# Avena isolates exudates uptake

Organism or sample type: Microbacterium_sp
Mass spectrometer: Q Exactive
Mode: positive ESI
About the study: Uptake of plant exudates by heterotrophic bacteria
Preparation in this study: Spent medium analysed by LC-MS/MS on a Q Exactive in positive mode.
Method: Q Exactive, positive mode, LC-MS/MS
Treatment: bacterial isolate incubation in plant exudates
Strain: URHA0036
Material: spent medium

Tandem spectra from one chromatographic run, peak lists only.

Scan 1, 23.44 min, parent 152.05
msms <- data.frame(productMz = c(58.0662, 59.0741, 69.0389, 74.8876, 88.1067, 134.1124, 152.0478),
  h = c(53, 59, 4, 3, 44, 8, 100))

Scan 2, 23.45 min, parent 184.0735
msms <- data.frame(productMz = c(57.0887, 60.0818, 86.0973, 125.0007, 184.0742),
  h = c(4, 25, 100, 24, 73))

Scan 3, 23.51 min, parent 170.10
msms <- data.frame(productMz = c(72.0454, 83.0865, 89.0718, 170.0970),
  h = c(53, 7, 100, 35))

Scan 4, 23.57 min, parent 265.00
msms <- data.frame(productMz = c(57.9788, 78.9876, 86.0650, 87.0808, 103.8614, 163.0942, 212.8677, 223.9778, 241.9879, 256.0040),
  h = c(4, 6, 5, 6, 5, 6, 6, 31, 100, 32))

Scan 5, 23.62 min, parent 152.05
msms <- data.frame(productMz = c(58.0662, 59.0741, 67.0582, 88.1068, 89.1102, 108.0385, 134.1119, 152.0477),
  h = c(66, 55, 4, 40, 4, 5, 10, 100))

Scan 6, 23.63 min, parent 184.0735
msms <- data.frame(productMz = c(60.0819, 86.0974, 125.0004, 155.9378, 184.0739),
  h = c(28, 100, 34, 7, 95))

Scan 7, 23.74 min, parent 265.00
msms <- data.frame(productMz = c(95.8714, 133.9743, 135.8357, 145.8129, 159.9223, 212.8376, 223.9774, 241.9884, 256.0035),
  h = c(6, 5, 5, 5, 6, 7, 36, 100, 22))

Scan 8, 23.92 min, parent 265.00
msms <- data.frame(productMz = c(70.0704, 119.9513, 188.8851, 223.9772, 241.9880, 256.0036),
  h = c(4, 4, 6, 35, 100, 19))

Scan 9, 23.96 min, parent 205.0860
msms <- data.frame(productMz = c(57.0709, 109.0482, 116.0533, 149.0239),
  h = c(27, 6, 33, 100))

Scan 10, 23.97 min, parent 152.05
msms <- data.frame(productMz = c(51.0386, 58.0663, 59.0740, 88.1067, 106.0657, 152.0477),
  h = c(3, 58, 58, 24, 3, 100))

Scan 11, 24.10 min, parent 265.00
msms <- data.frame(productMz = c(67.9233, 75.9911, 223.9774, 241.9880, 256.0046, 265.0036),
  h = c(6, 6, 45, 100, 23, 89))

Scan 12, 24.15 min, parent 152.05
msms <- data.frame(productMz = c(52.0521, 52.9661, 57.9108, 58.0662, 59.0740, 88.1068, 130.9638, 134.1123, 152.0477),
  h = c(4, 3, 4, 54, 77, 21, 5, 7, 100))

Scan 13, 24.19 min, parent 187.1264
msms <- data.frame(productMz = c(83.0864, 88.0224, 166.1372, 187.1268),
  h = c(15, 100, 3, 18))

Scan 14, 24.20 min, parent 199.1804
msms <- data.frame(productMz = c(69.0709, 74.0974, 100.0765, 111.1175, 199.1809),
  h = c(19, 100, 22, 19, 12))

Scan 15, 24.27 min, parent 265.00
msms <- data.frame(productMz = c(50.9177, 74.0000, 194.8414, 223.9770, 240.9801, 241.9882, 256.0038),
  h = c(5, 5, 7, 42, 6, 100, 23))

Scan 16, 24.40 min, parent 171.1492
msms <- data.frame(productMz = c(72.0454, 83.0864, 89.0718, 171.1498),
  h = c(61, 14, 100, 56))

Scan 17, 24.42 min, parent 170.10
msms <- data.frame(productMz = c(72.0453, 76.9884, 83.0864, 89.0719, 170.0970),
  h = c(47, 5, 7, 100, 37))

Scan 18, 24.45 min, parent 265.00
msms <- data.frame(productMz = c(223.9779, 241.9885, 256.0051, 265.0037),
  h = c(35, 100, 25, 78))

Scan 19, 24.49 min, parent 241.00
msms <- data.frame(productMz = c(103.8815, 213.9927, 232.0033),
  h = c(54, 77, 100))

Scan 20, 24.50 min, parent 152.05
msms <- data.frame(productMz = c(58.0662, 59.0741, 84.9641, 88.1068, 152.0477),
  h = c(54, 67, 4, 17, 100))

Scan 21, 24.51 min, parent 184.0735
msms <- data.frame(productMz = c(60.0818, 86.0975, 119.9908, 125.0003, 184.0743),
  h = c(16, 88, 6, 26, 100))

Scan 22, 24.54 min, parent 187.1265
msms <- data.frame(productMz = c(83.0866, 88.0225, 187.1274),
  h = c(20, 100, 18))

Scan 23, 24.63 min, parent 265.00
msms <- data.frame(productMz = c(90.9841, 187.0597, 223.9772, 241.9883, 256.0042),
  h = c(7, 8, 58, 100, 33))

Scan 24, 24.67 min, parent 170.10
msms <- data.frame(productMz = c(72.0454, 83.0865, 89.0719, 170.0976),
  h = c(61, 9, 100, 43))

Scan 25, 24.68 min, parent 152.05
msms <- data.frame(productMz = c(58.0662, 59.0741, 59.9775, 88.1071, 134.1121, 152.0479),
  h = c(46, 53, 3, 8, 5, 100))

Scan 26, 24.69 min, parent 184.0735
msms <- data.frame(productMz = c(52.9313, 60.0818, 86.0973, 125.0003, 184.0735),
  h = c(5, 39, 97, 14, 100))

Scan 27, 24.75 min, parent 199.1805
msms <- data.frame(productMz = c(69.0709, 74.0973, 100.0764, 111.1174, 130.0428, 196.0518, 199.1819),
  h = c(32, 100, 19, 15, 3, 3, 12))

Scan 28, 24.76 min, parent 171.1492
msms <- data.frame(productMz = c(72.0454, 83.0864, 89.0717, 171.1495),
  h = c(69, 8, 100, 53))

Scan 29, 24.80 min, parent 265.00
msms <- data.frame(productMz = c(51.9890, 70.9388, 110.1298, 163.9887, 223.9774, 241.9888, 256.0041),
  h = c(5, 5, 6, 6, 35, 100, 24))

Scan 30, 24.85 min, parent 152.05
msms <- data.frame(productMz = c(58.0662, 59.0740, 88.1068, 152.0477),
  h = c(58, 73, 21, 100))

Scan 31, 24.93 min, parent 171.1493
msms <- data.frame(productMz = c(72.0454, 83.0864, 89.0718, 171.1499),
  h = c(58, 12, 100, 32))

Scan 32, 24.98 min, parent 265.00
msms <- data.frame(productMz = c(55.0858, 58.9128, 115.1287, 128.9109, 223.9775, 241.9887, 256.0036),
  h = c(5, 5, 5, 6, 45, 100, 28))

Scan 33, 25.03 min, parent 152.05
msms <- data.frame(productMz = c(58.0662, 59.0741, 63.9267, 70.0788, 85.8707, 88.1069, 99.8916, 103.0535, 152.0478),
  h = c(53, 60, 4, 3, 4, 7, 4, 4, 100))

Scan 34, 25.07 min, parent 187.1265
msms <- data.frame(productMz = c(79.0514, 83.0864, 88.0224, 159.0850, 187.1267),
  h = c(3, 16, 100, 4, 21))

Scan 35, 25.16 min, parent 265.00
msms <- data.frame(productMz = c(70.0772, 128.9198, 174.8723, 223.9772, 241.9882, 244.0781, 256.0030, 265.0039),
  h = c(5, 5, 5, 43, 100, 5, 19, 70))

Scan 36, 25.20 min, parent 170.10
msms <- data.frame(productMz = c(72.0454, 83.0863, 89.0717, 127.8760, 170.0971),
  h = c(52, 6, 100, 7, 47))

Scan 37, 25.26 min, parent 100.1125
msms <- data.frame(productMz = c(55.0554, 59.0614, 83.0864, 100.1128),
  h = c(47, 100, 82, 13))

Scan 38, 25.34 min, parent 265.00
msms <- data.frame(productMz = c(145.9587, 171.2068, 186.9640, 223.9773, 241.9882, 256.0031),
  h = c(6, 5, 6, 32, 100, 21))

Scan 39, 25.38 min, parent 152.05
msms <- data.frame(productMz = c(58.0662, 59.0740, 88.1068, 99.8796, 152.0477),
  h = c(59, 69, 5, 4, 100))

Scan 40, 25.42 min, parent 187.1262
msms <- data.frame(productMz = c(83.0865, 88.0223, 99.9932, 160.0986, 187.1271),
  h = c(14, 100, 3, 4, 22))
